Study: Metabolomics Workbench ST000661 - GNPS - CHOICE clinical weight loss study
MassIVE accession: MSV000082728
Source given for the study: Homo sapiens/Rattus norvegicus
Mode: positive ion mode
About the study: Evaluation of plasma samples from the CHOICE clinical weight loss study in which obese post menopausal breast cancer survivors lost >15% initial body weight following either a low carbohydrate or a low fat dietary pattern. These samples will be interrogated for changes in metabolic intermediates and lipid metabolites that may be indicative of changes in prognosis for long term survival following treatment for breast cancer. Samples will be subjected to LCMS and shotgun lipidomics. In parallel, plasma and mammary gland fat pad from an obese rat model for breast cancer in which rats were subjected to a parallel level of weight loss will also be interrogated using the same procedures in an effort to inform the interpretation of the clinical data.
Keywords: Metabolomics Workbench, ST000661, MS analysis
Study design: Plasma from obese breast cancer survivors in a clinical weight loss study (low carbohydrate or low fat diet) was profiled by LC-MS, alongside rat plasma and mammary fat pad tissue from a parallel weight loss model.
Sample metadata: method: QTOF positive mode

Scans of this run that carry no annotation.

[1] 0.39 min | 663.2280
5-25% | 112.895 138.937 220.949 278.904 401.079 480.923 498.967 521.032 627.224
25-60% | 136.941 218.945 260.928 276.900 300.947 302.952 318.916 444.178 445.205 498.868 498.898 503.193 545.200 563.213 564.923 580.920
60-100% | 445.184 482.927 663.231

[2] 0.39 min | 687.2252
0-5% | 136.941 202.965 276.918 279.046 300.945 343.074 348.076 409.051 421.139 448.972 464.940 506.920 546.959 569.185 588.933 589.003 604.913 627.083
5-25% | 260.927 276.900 284.981 424.934 440.910 465.123 483.137 522.912 669.218
60-100% | 687.220

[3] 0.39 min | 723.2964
5-25% | 305.133 316.917 445.015 519.047 526.990 527.096 607.164 624.946 624.967
25-60% | 136.943 331.068 345.088 376.932 419.067 519.081 542.975 542.988 559.010 559.022 623.133 623.158 625.020 625.047 641.121
60-100% | 662.960 663.075 663.156 723.287

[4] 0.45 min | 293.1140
5-25% | 101.060 112.896 151.114 157.081 183.118 188.933 210.055 275.191
25-60% | 233.114
60-100% | 293.116

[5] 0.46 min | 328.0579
5-25% | 160.900
60-100% | 328.058

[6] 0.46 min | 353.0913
0-5% | 271.050
5-25% | 91.057 185.049 293.006
25-60% | 353.088
60-100% | 270.948

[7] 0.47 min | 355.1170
0-5% | 132.068 136.942 139.012 142.071 167.960 201.083 250.997 263.022 265.018 272.942 296.143 311.108
5-25% | 143.083 160.062 247.091 294.928 294.990 309.006
25-60% | 338.093
60-100% | 355.117

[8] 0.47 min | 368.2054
5-25% | 101.058 121.085 197.075 207.986 238.005 278.028 280.009
25-60% | 164.960 220.994 236.028 264.099 265.167 315.198 322.000 350.216 351.233
60-100% | 263.997 264.986 278.002 309.152 323.999

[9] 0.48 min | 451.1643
0-5% | 165.030 331.153 395.136
5-25% | 175.013 331.133 377.086 387.187 395.106 433.156
60-100% | 451.164

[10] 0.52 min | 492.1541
0-5% | 188.109
5-25% | 116.969 134.977 390.969 431.927
25-60% | 154.068
60-100% | 195.036 298.124 492.152

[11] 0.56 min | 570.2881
5-25% | 116.968
60-100% | 195.036 570.288

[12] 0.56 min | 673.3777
0-5% | 188.106 195.036 376.260 671.206 671.271
5-25% | 154.068 298.126
60-100% | 673.377

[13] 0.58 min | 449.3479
0-5% | 116.972 195.048 307.085 395.302
5-25% | 74.099 337.026 369.001 393.087
25-60% | 376.259
60-100% | 449.348

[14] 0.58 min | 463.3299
0-5% | 195.032 293.186 376.289 421.926 445.323
5-25% | 88.080 253.955
60-100% | 376.259 463.331

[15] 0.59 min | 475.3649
0-5% | 195.038
5-25% | 100.114
25-60% | 415.210
60-100% | 376.260 475.367

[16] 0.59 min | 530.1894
0-5% | 190.088 191.085 295.104 314.109 326.110 342.098 395.166 428.158 484.176
5-25% | 395.131 409.138 471.167 512.190
25-60% | 341.115
60-100% | 530.193

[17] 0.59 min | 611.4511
25-60% | 219.175 376.259
60-100% | 611.453

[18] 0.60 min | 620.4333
0-5% | 195.040
5-25% | 219.170 308.135 376.254 426.201
60-100% | 245.186

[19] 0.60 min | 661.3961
0-5% | 285.246
5-25% | 201.055 376.260 661.393
60-100% | 286.145

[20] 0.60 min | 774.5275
60-100% | 398.242 399.246

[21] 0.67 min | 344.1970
0-5% | 98.984 143.052
5-25% | 135.048 201.055 285.207 327.081
25-60% | 85.031 286.143
60-100% | 59.064 344.197

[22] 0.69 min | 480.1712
0-5% | 201.056 407.104 463.161
5-25% | 116.969 286.144 480.173
60-100% | 195.036

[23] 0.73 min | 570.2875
5-25% | 116.968
60-100% | 195.036 570.287

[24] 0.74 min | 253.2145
0-5% | 134.978
25-60% | 59.064
60-100% | 116.968 195.036

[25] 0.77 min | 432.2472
0-5% | 134.977 135.081 172.070 195.052 315.124 368.305 390.974 391.195 415.201
5-25% | 116.967 119.086 175.016 195.037 196.040 231.085 237.084 238.085 275.067 387.221 396.299 415.217
25-60% | 391.165
60-100% | 331.131 387.195 432.253

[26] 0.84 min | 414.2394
0-5% | 55.056 85.040 354.224
5-25% | 313.121 369.179
60-100% | 414.237

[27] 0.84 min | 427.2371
5-25% | 232.990 263.094
25-60% | 59.064
60-100% | 427.235

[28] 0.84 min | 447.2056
0-5% | 59.067 171.059 195.036 241.064 275.063 307.091 353.217 365.127 365.144 371.063 387.175 405.962
5-25% | 165.031 297.123 335.074 353.183 353.196 391.146
60-100% | 447.208

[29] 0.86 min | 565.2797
0-5% | 116.968 268.952
5-25% | 59.065 310.999 329.005 509.221
25-60% | 195.036
60-100% | 371.054 565.279

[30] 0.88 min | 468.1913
0-5% | 165.033 231.078 275.076 352.098 427.132 433.157
5-25% | 331.131 339.040 377.090 387.194 427.155
25-60% | 395.100
60-100% | 451.164

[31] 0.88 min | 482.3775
0-5% | 134.978 303.230 314.120 387.331 401.337 447.319
5-25% | 116.968 383.340 411.329 429.334 465.355
25-60% | 447.344
60-100% | 195.036

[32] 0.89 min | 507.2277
0-5% | 195.037 231.076 377.076 377.096 387.221 433.193 489.116
5-25% | 175.016 387.190 395.108 405.955 433.159
25-60% | 331.136
60-100% | 451.162

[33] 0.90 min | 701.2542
5-25% | 116.969 451.162 645.195
60-100% | 195.035 701.255

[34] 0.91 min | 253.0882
0-5% | 88.940
5-25% | 134.978 253.087
25-60% | 59.064
60-100% | 116.968 195.036

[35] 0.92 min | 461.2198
0-5% | 195.042 217.013 241.063 267.119 353.200 405.159 443.076
5-25% | 165.031 297.126 353.186
60-100% | 461.225

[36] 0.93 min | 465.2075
0-5% | 147.118 424.190
5-25% | 59.064 59.073 175.014 195.036 227.054 231.083
25-60% | 293.037
60-100% | 349.097 405.160 465.210

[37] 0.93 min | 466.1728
5-25% | 466.176
25-60% | 337.024
60-100% | 393.090 449.149

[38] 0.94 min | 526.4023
0-5% | 89.060 196.041 249.180 267.191 345.242 379.106 383.953 388.197 395.099 466.227 491.293 509.261
5-25% | 333.139 381.254 389.205 396.106 397.091 397.112 397.141 435.153 485.236 491.372 509.236 509.374
25-60% | 452.173
60-100% | 453.170 526.404

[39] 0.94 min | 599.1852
5-25% | 116.968
25-60% | 599.182
60-100% | 195.035

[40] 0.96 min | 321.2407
0-5% | 161.060 239.087
5-25% | 149.022 239.134 303.229
60-100% | 321.240

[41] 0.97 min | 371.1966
0-5% | 85.071 134.979 184.855 252.952 293.008
5-25% | 231.075 231.084 259.070 268.945 310.997 311.016 353.059
25-60% | 116.969 175.014 329.010 371.196
60-100% | 195.036 315.134

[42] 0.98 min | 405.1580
5-25% | 116.967 175.017 195.036 293.037
25-60% | 405.159
60-100% | 349.097

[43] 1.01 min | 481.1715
0-5% | 165.028 175.013 227.046 369.042
5-25% | 181.025 195.042 313.120
60-100% | 425.113 481.174

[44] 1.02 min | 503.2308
0-5% | 149.038 217.101 443.166
5-25% | 116.968 195.037 353.207 443.191 447.174
60-100% | 503.229

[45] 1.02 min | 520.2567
0-5% | 353.188
5-25% | 447.173 447.203 520.262
60-100% | 503.229

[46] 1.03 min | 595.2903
0-5% | 388.276
5-25% | 59.066 195.034 237.081 238.092 358.218 493.175
60-100% | 401.194 595.288

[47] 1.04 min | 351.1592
0-5% | 195.038 277.112
5-25% | 133.028 133.039 203.085 215.087 221.096 231.081 233.057 233.097 259.073 351.156
60-100% | 193.064 277.089

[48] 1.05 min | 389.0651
0-5% | 134.979
5-25% | 371.055 389.064
25-60% | 116.969
60-100% | 195.036

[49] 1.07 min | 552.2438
5-25% | 116.969
25-60% | 358.217 552.246
60-100% | 195.036

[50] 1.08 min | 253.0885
0-5% | 88.937 114.953
5-25% | 134.978 253.089
25-60% | 59.064
60-100% | 116.969 195.037

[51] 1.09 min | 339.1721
0-5% | 219.026 279.186 283.139
5-25% | 98.980 127.052 127.087 128.061 158.999 194.922 256.131 256.983 279.037
25-60% | 129.069 256.966
60-100% | 227.050 283.109 339.172
